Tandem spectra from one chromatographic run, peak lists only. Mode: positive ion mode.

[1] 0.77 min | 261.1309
260.1657:1 261.1313:100 261.1624:9 261.1971:5

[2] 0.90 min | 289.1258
72.0797:1 161.0964:1 173.0960:1 187.1132:1 229.1587:1 231.0837:1 257.0640:1 257.1294:3 271.0735:1 271.1099:1 271.1461:1 289.1263:100

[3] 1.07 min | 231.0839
58.9566:1 72.0806:2 81.9386:1 86.0961:2 131.0856:1 133.1017:1 143.0854:1 146.0812:1 147.0801:1 157.1007:2 159.0800:1 160.0879:1 161.0960:1 170.1576:1 171.1167:2 175.0749:1 175.1108:1 175.8445:1 185.0962:2 185.1319:2 187.0743:1 189.0900:2 189.1272:1 199.0571:2 199.0757:1 202.1230:1 203.1058:1 213.0902:1 213.1267:2 214.1228:1 231.0841:100

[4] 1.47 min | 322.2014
51.0171:1 123.1049:1 145.1014:1 151.0746:1 170.0643:1 177.1106:1 192.1744:1 232.1364:1 234.1139:1 258.0760:1 258.1132:1 262.1103:1 276.1249:2 277.1203:1 278.0621:1 280.0810:1 282.8207:1 291.3132:1 294.0981:1 304.0752:3 304.1169:3 304.1571:2 304.1927:1 304.2302:1 305.1173:1 305.1516:1 306.8681:1 322.2045:100

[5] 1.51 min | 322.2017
83.8797:1 152.8424:1 174.0912:1 192.1754:1 220.0626:1 244.0991:1 258.0767:1 258.1143:1 262.1097:1 276.0883:1 276.1267:2 277.1191:1 304.0804:2 304.1234:2 304.1588:1 304.1947:1 305.1169:1 322.2047:100

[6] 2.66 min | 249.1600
147.0808:1 161.0970:1 175.0757:1 175.1125:1 189.0550:1 189.0914:1 189.1283:1 203.0707:1 203.1070:1 203.1190:1 221.0957:1 231.0790:1 231.1134:20 231.1502:1 232.0980:1 249.1577:100

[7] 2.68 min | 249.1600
147.0824:1 161.0615:1 161.0981:1 173.0979:1 175.0766:1 175.1141:1 189.0922:1 189.1289:1 203.0705:1 203.1070:1 203.1194:1 204.1030:1 207.1142:1 214.0867:1 216.0909:1 221.0958:1 221.1306:1 231.0782:1 231.1132:24 231.1440:1 232.0969:1 249.1575:100

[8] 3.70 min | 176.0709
130.0289:28 133.0286:6 133.0651:2 148.0396:65 148.0753:2 148.1123:1 176.0727:100

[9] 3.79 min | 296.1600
149.0969:1 162.1029:9 165.0909:1 178.0865:1 191.1071:1 192.1029:1 207.1006:1 208.0980:1 208.1328:1 218.0816:1 222.0765:1 222.1133:1 232.0977:2 232.1343:1 234.1121:1 236.0923:1 236.1286:1 236.1657:1 238.1082:1 246.1151:1 250.1081:2 250.1445:2 260.0933:1 278.1028:3 278.1461:2 278.1781:1 278.2117:1 296.1613:100

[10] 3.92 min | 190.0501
162.0553:100 190.0504:84

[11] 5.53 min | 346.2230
60.0443:6 81.0698:3 93.0698:4 95.0855:4 102.0551:100 105.0700:3 107.0859:5 109.1009:3 119.0860:5 120.0658:49 121.1014:3 131.0859:3 133.1016:5 139.0761:3 143.0709:3 145.1016:4 147.1172:9 157.1018:3 159.1174:5 161.1332:3 171.1171:4 189.1281:4 199.1483:3 201.1284:3 207.1389:4 217.1587:4 219.1386:3 245.1542:6 254.1757:4 263.1649:4 266.2130:4 284.2226:5 292.1909:3 310.2018:6 328.1650:3 328.2129:37

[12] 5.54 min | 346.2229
60.0444:8 81.0699:4 93.0697:5 95.0856:5 102.0550:100 105.0696:6 107.0857:5 119.0857:4 120.0657:50 121.1009:3 124.0760:3 133.1013:6 135.0807:4 135.1175:4 143.0709:4 145.1019:6 147.1173:10 149.0959:3 159.1172:5 161.1324:4 171.1172:5 173.1333:3 189.1281:5 199.1484:3 207.1377:4 217.1588:5 219.1395:3 245.1554:5 254.1759:4 263.1652:5 266.2121:6 284.2224:6 292.1917:4 310.2018:6 328.2129:42 346.2278:96

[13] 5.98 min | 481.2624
480.2437:10 481.1770:5 481.2061:7 481.2629:100

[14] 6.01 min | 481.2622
419.2254:1 481.2630:100

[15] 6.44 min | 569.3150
568.3206:3 569.2034:4 569.2470:13 569.3354:100

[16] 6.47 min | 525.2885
524.2863:5 525.1917:6 525.2281:12 525.3073:100 525.3868:3

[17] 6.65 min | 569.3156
568.3140:3 569.2047:5 569.2469:12 569.3349:100

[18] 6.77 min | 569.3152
537.6221:100

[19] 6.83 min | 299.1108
109.0263:2 127.0370:8 195.0636:45 197.0969:2 211.1125:2 213.0741:79 225.1276:3 239.1084:2 253.1222:3 253.1600:2 271.1078:2 299.1106:100

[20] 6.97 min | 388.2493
112.1123:1 138.1279:1 146.0967:2 200.1435:1 215.1673:1 273.0950:1 326.2846:2 370.2803:2 388.2545:100

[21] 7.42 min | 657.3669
657.2316:6 657.2833:14 657.3947:100

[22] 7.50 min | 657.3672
656.3740:2 657.2311:5 657.2848:16 657.3970:100 657.5056:4

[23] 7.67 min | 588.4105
588.2945:6 588.3390:14 588.4335:100 588.5276:4

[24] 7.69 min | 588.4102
588.2938:6 588.3373:13 588.4321:100 588.5266:4

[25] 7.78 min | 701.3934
701.2416:6 701.3016:16 701.4254:100 701.5446:4

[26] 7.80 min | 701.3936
700.4017:5 701.2424:6 701.3019:16 701.4257:100

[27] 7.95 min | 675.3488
176.1073:100 177.1145:15 206.1178:23 207.1202:2 216.1017:5 234.1129:14 293.1473:3 601.3490:79 602.3514:22 675.3489:48

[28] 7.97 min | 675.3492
176.1071:100 177.1150:14 206.1177:21 216.1022:3 234.1124:10 601.2738:9 601.3710:68 602.3728:4

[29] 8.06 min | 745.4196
745.2543:7 745.3246:21 745.4576:100 745.5852:5

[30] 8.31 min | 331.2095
229.1829:1 331.2100:100

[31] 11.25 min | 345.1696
95.0857:10 105.0707:9 145.1016:14 147.0811:9 149.0969:11 157.1025:12 159.0815:13 161.0970:10 163.1125:10 173.0976:10 187.1127:10 189.0914:11 201.1290:10 215.1075:10 225.1284:18 229.1831:12 231.1816:16 239.1083:10 239.1429:11 243.1033:12 243.1398:13 253.1593:11 257.1563:17 271.1717:12 281.1568:14 285.1187:15 285.1518:28 299.1676:34 303.1595:27 304.7393:11 305.7300:9 313.7449:10 314.7354:18 327.1270:19 327.1628:22 345.1738:100

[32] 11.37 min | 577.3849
112.1126:2 170.1543:49 177.0920:2 419.3000:4 437.2519:3 437.3018:45 438.3152:3 461.3402:7 462.3525:2 501.3476:4 515.4022:3 519.3591:2 541.3828:17 542.3835:2 559.2676:6 559.3091:13 559.3948:100 560.3983:13

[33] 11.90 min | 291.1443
57.0333:36 109.0654:47 119.0862:42 121.0657:37 145.1011:69 147.0811:43 149.0968:45 157.1017:34 159.1173:45 171.1169:74 173.0972:40 173.1329:35 175.1128:50 185.0972:46 185.1331:63 187.1128:40 189.0921:51 189.1285:53 199.1129:43 199.1491:38 203.1062:87 203.1440:39 213.0932:43 213.1289:62 217.0869:51 217.1227:78 227.1435:40 231.1003:93 231.1361:100 245.1185:49 245.1548:100 259.0995:44 259.1357:44 263.1084:36 273.1474:88 273.1861:77

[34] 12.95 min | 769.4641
57.0553:4 67.9463:5 73.0303:4 96.0808:4 123.0692:5 153.1328:5 221.7550:5 247.1336:5 248.2023:12 274.2852:4 280.9745:5 283.9944:5 331.2973:5 387.2693:13 388.1680:5 388.2715:8 397.9781:5 429.8110:4 446.1243:4 461.1071:5 535.2830:4 605.1976:5 638.4246:6 674.4591:21 691.4661:18 692.3521:10 692.4703:54 699.6506:5 709.3573:10 709.4800:37 710.3579:21 710.4820:100 752.4971:13

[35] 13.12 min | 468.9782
169.0134:27 170.0165:2 174.0678:63 175.0753:20 176.0787:2 186.0162:11 187.0236:2 208.0367:1 209.0446:2 233.0447:2 300.9724:5 324.0637:3 325.0702:2 326.9517:6 327.0494:2 341.0662:2 342.0732:2 468.9785:100

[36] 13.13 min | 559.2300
195.0630:60 196.0667:34 197.0680:20 213.0736:36 214.0773:17 215.0782:13 281.0999:100 282.1034:73 283.1050:82 299.1103:39 300.1139:34 301.1154:40 367.1378:34 368.1403:40 369.1421:73 385.1475:15 386.1505:18 387.1523:35 453.1823:4 454.1755:8 455.1792:29 472.2010:4 473.1890:20

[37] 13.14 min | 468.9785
169.0137:31 170.0171:2 174.0680:70 175.0755:22 176.0793:2 186.0164:12 187.0235:2 208.0370:1 209.0451:2 233.0455:2 300.9730:4 324.0633:3 325.0708:2 326.9520:5 327.0506:2 341.0668:2 342.0736:2 468.9792:100

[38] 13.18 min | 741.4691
248.2014:12 308.2228:6 387.2701:4 645.4526:11 646.4537:4 663.4650:34 664.4647:15 681.3589:15 681.4773:100 682.3629:6 682.4805:43 723.4926:9 724.4935:5

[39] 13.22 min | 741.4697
112.1122:4 134.0319:4 248.2021:9 308.2256:6 645.4543:9 646.4598:5 663.3569:6 663.4686:33 664.4716:13 681.3632:17 681.4810:100 682.3639:9 682.4846:50 723.4968:10 724.4973:9

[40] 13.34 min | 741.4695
98.0970:4 121.0661:3 124.1122:3 160.9769:3 168.0365:3 248.2010:11 308.2253:5 385.2543:3 387.2709:5 405.2825:3 645.4584:9 663.3591:6 663.4690:35 664.4719:15 675.5191:3 681.3655:21 681.4824:100 682.3671:10 682.4862:49 711.3826:3 723.4961:16 724.5043:6 729.9099:3

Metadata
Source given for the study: environmental samples
Mass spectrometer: Q Exactive
Preparation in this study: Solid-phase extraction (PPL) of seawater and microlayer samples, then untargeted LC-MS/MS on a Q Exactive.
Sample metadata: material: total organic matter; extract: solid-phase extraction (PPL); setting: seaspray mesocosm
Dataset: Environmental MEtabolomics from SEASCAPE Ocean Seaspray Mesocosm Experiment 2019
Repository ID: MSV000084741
